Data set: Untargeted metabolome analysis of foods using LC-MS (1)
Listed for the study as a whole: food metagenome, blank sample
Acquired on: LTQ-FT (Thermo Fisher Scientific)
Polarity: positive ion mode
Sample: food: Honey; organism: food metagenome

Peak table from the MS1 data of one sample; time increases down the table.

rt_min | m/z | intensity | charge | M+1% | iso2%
56.65 | 1082.311 | 2.1e4 | - | - | -
56.65 | 310.200 | 1.6e4 | - | - | -
56.71 | 306.169 | 6.9e4 | - | - | -
56.71 | 733.299 | 4.2e4 | - | - | -
56.71 | 817.372 | 3.9e4 | - | - | -
56.71 | 762.255 | 3.9e4 | - | - | -
56.71 | 612.645 | 3.0e4 | - | - | -
56.71 | 750.201 | 2.5e4 | - | - | -
56.71 | 288.159 | 2.5e4 | - | - | -
56.71 | 562.070 | 2.3e4 | - | - | -
56.71 | 747.291 | 2.2e4 | 1 | 38 | -
56.71 | 1120.589 | 2.2e4 | - | - | -
56.71 | 548.753 | 2.2e4 | - | - | -
56.71 | 967.422 | 2.0e4 | - | - | -
56.71 | 571.247 | 2.0e4 | - | - | -
56.71 | 519.209 | 2.0e4 | - | - | -
56.71 | 460.367 | 1.5e4 | - | - | -
56.71 | 406.093 | 1.2e4 | - | - | -
56.71 | 613.685 | 1.1e4 | - | - | -
56.77 | 311.221 | 2.9e4 | - | - | -
56.77 | 303.098 | 2.2e4 | - | - | -
56.77 | 516.971 | 1.7e4 | - | - | -
56.77 | 959.680 | 1.7e4 | - | - | -
56.77 | 610.561 | 1.6e4 | - | - | -
56.77 | 266.233 | 9.4e3 | - | - | -
56.84 | 517.714 | 2.2e4 | - | - | -
56.90 | 351.215 | 1.4e4 | - | - | -
56.90 | 246.112 | 1.4e4 | - | - | -
56.90 | 251.164 | 6.6e3 | - | - | -
56.95 | 414.044 | 4.3e4 | - | - | -
56.95 | 1124.106 | 1.3e4 | - | - | -
56.95 | 847.061 | 8.9e3 | - | - | -
56.99 | 355.230 | 4.6e3 | - | - | -
57.16 | 385.091 | 1.8e4 | - | - | -
57.16 | 279.158 | 6.4e3 | - | - | -
57.16 | 327.115 | 4.7e3 | - | - | -
57.22 | 615.289 | 1.5e4 | - | - | -
57.28 | 675.749 | 8.9e3 | - | - | -
57.28 | 271.081 | 8.4e3 | - | - | -
57.28 | 325.193 | 5.2e3 | - | - | -
